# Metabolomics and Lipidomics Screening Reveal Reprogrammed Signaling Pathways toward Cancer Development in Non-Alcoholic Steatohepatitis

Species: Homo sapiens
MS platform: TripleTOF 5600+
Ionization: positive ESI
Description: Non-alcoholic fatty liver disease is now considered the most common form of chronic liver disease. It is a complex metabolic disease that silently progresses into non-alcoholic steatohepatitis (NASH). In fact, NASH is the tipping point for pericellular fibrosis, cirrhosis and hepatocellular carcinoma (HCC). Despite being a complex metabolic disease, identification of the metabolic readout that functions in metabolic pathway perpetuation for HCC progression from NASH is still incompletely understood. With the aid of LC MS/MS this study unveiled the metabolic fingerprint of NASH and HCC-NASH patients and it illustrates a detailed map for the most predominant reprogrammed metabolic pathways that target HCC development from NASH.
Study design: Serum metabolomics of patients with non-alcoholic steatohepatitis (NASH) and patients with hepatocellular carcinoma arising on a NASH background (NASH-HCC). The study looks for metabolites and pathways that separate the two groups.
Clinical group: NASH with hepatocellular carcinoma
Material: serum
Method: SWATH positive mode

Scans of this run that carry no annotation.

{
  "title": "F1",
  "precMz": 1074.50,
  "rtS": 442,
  "x": [1052.275, 1056.624, 1058.030, 1060.404, 1062.754, 1062.835, 1064.035, 1064.607, 1071.567, 1072.610],
  "I": [745, 920, 1000, 914, 499, 460, 629, 833, 631, 505]
}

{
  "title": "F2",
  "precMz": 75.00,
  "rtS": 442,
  "x": [53.001, 53.037, 55.052, 59.049, 60.045, 60.080, 61.038, 69.045, 70.064, 72.079],
  "I": [150, 74, 68, 1000, 69, 67, 201, 157, 45, 45]
}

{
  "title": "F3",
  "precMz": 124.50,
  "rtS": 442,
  "x": [58.065, 59.048, 59.072, 65.038, 73.064, 79.054, 91.054, 100.074, 118.085, 121.029],
  "I": [580, 257, 239, 179, 190, 130, 136, 126, 1000, 142]
}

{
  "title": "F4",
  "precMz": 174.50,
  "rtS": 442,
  "x": [59.048, 73.064, 105.033, 120.080, 133.063, 135.045, 135.103, 149.022, 162.111, 163.037],
  "I": [380, 359, 469, 450, 368, 459, 321, 1000, 805, 554]
}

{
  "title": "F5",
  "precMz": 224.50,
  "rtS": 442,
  "x": [85.027, 149.021, 159.060, 165.054, 187.094, 188.072, 205.157, 206.166, 219.177, 220.182],
  "I": [1000, 667, 242, 368, 570, 205, 637, 200, 213, 205]
}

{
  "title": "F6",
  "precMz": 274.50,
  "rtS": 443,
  "x": [130.048, 133.086, 149.023, 150.025, 205.087, 239.154, 247.100, 257.099, 265.120, 270.275],
  "I": [193, 60, 1000, 114, 89, 49, 55, 51, 51, 48]
}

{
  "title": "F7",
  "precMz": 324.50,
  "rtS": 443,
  "x": [89.059, 133.085, 290.184, 303.077, 304.197, 305.139, 317.117, 318.188, 321.134, 322.213],
  "I": [838, 983, 874, 610, 610, 892, 654, 881, 629, 1000]
}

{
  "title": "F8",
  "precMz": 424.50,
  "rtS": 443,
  "x": [133.086, 385.208, 404.195, 407.187, 409.185, 410.191, 411.210, 412.208],
  "I": [57, 87, 59, 48, 1000, 311, 281, 83]
}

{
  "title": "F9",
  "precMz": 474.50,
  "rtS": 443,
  "x": [133.087, 341.021, 445.121, 451.179, 455.251, 456.254, 457.239, 463.295, 469.211, 472.276],
  "I": [209, 320, 231, 178, 1000, 295, 196, 305, 236, 878]
}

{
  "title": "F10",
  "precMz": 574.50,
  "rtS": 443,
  "x": [553.222, 555.244, 556.350, 557.261, 559.286, 561.308, 562.305, 564.329, 571.237, 572.342],
  "I": [327, 381, 520, 250, 270, 1000, 418, 233, 227, 303]
}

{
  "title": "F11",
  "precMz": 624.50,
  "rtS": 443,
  "x": [355.065, 610.179, 611.189, 612.183, 612.317, 613.256, 615.263, 616.375, 617.377, 622.344],
  "I": [344, 613, 459, 335, 584, 369, 299, 1000, 373, 300]
}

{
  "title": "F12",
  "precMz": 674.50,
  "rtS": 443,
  "x": [652.371, 654.331, 655.339, 656.359, 657.283, 659.284, 668.358, 670.358, 671.380, 672.329],
  "I": [446, 1000, 507, 621, 244, 286, 385, 454, 223, 486]
}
